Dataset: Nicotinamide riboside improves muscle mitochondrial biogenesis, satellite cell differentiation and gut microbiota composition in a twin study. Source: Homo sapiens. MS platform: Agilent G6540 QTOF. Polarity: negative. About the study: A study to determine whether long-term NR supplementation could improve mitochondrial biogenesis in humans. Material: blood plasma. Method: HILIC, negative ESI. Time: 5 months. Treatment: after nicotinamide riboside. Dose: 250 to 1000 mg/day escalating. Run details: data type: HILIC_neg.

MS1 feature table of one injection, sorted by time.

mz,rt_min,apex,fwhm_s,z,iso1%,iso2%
503.000,4.49,9.1e2,9,-,-,-
723.008,4.49,9.1e2,10,-,-,-
461.000,4.49,8.6e2,7,-,-,-
763.006,4.49,8.3e2,13,-,-,-
717.003,4.49,8.1e2,9,-,-,-
815.003,4.49,8.0e2,19,-,-,-
416.997,4.50,1.1e3,15,-,-,-
426.986,4.50,9.5e2,6,-,-,-
424.992,4.50,9.0e2,12,-,-,-
622.988,4.50,8.9e2,8,-,-,-
594.999,4.50,8.6e2,15,-,-,-
671.002,4.50,8.3e2,7,-,-,-
392.991,4.50,7.9e2,12,-,-,-
324.992,4.51,1.2e3,8,-,-,-
576.997,4.51,1.1e3,23,-,-,-
400.994,4.51,1.1e3,15,-,-,-
496.995,4.51,9.8e2,10,-,-,-
600.995,4.51,9.7e2,6,-,-,-
666.997,4.51,9.6e2,14,-,-,-
680.999,4.51,9.3e2,12,-,-,-
575.003,4.51,8.9e2,12,-,-,-
448.998,4.51,8.8e2,9,-,-,-
703.002,4.51,8.3e2,5,-,-,-
300.994,4.51,8.3e2,6,-,-,-
568.996,4.52,8.4e2,4,-,-,-
552.999,4.53,9.6e2,24,-,-,-
504.995,4.53,9.2e2,2,-,-,-
342.988,4.53,8.6e2,6,-,-,-
250.995,4.53,7.9e2,5,-,-,-
454.994,4.54,1.1e3,7,-,-,-
500.994,4.54,1.0e3,15,-,-,-
529.002,4.55,8.6e2,10,-,-,-
1166.790,4.65,1.0e3,7,2,70,-
1336.760,4.66,1.1e3,10,-,-,-
1404.751,4.66,9.8e2,10,-,-,-
826.853,4.67,9.1e2,12,-,-,-
1540.720,4.67,8.3e2,7,-,-,-
1268.772,4.68,1.2e3,10,-,-,-
1098.803,4.68,1.1e3,8,-,-,-
962.829,4.68,1.1e3,6,1,42,-
1234.778,4.68,8.0e2,7,2,76,-
758.868,4.70,8.7e2,9,-,-,-
894.839,4.71,1.0e3,12,-,-,-
376.990,4.71,9.6e2,12,-,-,-
1030.816,4.73,1.0e3,12,-,-,-
324.991,4.73,9.3e2,13,-,-,-
438.992,4.75,9.0e2,12,-,-,-
637.004,4.75,8.5e2,10,-,-,-
406.994,4.75,8.2e2,26,-,-,-
484.997,4.78,9.3e2,4,-,-,-
505.005,4.78,9.1e2,14,-,-,-
506.998,4.78,8.7e2,3,-,-,-
476.991,4.78,8.4e2,10,-,-,-
496.993,4.78,8.3e2,9,-,-,-
615.003,4.78,8.0e2,7,-,-,-
244.989,4.79,1.2e3,6,-,-,-
370.998,4.79,9.4e2,9,-,-,-
421.000,4.79,8.7e2,16,-,-,-
350.990,4.80,1.1e3,16,-,-,-
374.989,4.80,9.3e2,5,-,-,-
186.103,4.82,8.9e2,33,-,-,-
334.984,4.82,8.7e2,5,-,-,-
502.999,4.82,8.5e2,6,-,-,-
639.000,4.82,8.4e2,29,-,-,-
578.869,4.82,8.3e2,10,-,-,-
508.993,4.83,1.0e3,35,-,-,-
569.007,4.83,8.2e2,5,-,-,-
458.993,4.84,9.4e2,29,-,-,-
386.990,4.84,8.5e2,15,-,-,-
318.986,4.85,1.1e3,15,-,-,-
526.994,4.85,8.6e2,23,-,-,-
332.996,4.85,8.1e2,9,-,-,-
456.994,4.86,9.6e2,15,-,-,-
444.985,4.86,8.7e2,13,-,-,-
465.000,4.86,8.3e2,14,-,-,-
506.993,4.87,8.3e2,7,-,-,-
510.882,4.87,8.1e2,12,-,-,-
370.992,4.87,8.1e2,7,-,-,-
391.001,4.88,8.7e2,6,-,-,-
366.992,4.88,8.2e2,7,-,-,-
356.996,4.89,1.3e3,13,-,-,-
424.992,4.89,8.5e2,12,-,-,-
423.003,4.89,8.2e2,12,-,-,-
538.996,4.90,1.0e3,13,-,-,-
450.990,4.90,8.8e2,10,-,-,-
426.983,4.90,8.7e2,7,-,-,-
588.998,4.90,8.7e2,13,-,-,-
490.999,4.91,1.2e3,4,-,-,-
530.996,4.91,8.8e2,7,-,-,-
630.998,4.91,8.6e2,6,-,-,-
324.987,4.92,1.1e3,5,-,-,-
569.005,4.92,8.6e2,4,-,-,-
637.001,4.94,1.2e3,23,-,-,-
414.997,4.94,9.6e2,10,-,-,-
302.996,4.94,9.4e2,9,-,-,-
292.987,4.94,8.9e2,4,-,-,-
503.000,4.94,8.8e2,6,-,-,-
468.993,4.95,1.2e3,19,-,-,-
235.007,4.95,1.2e3,5,-,-,-
514.994,4.95,1.0e3,5,-,-,-
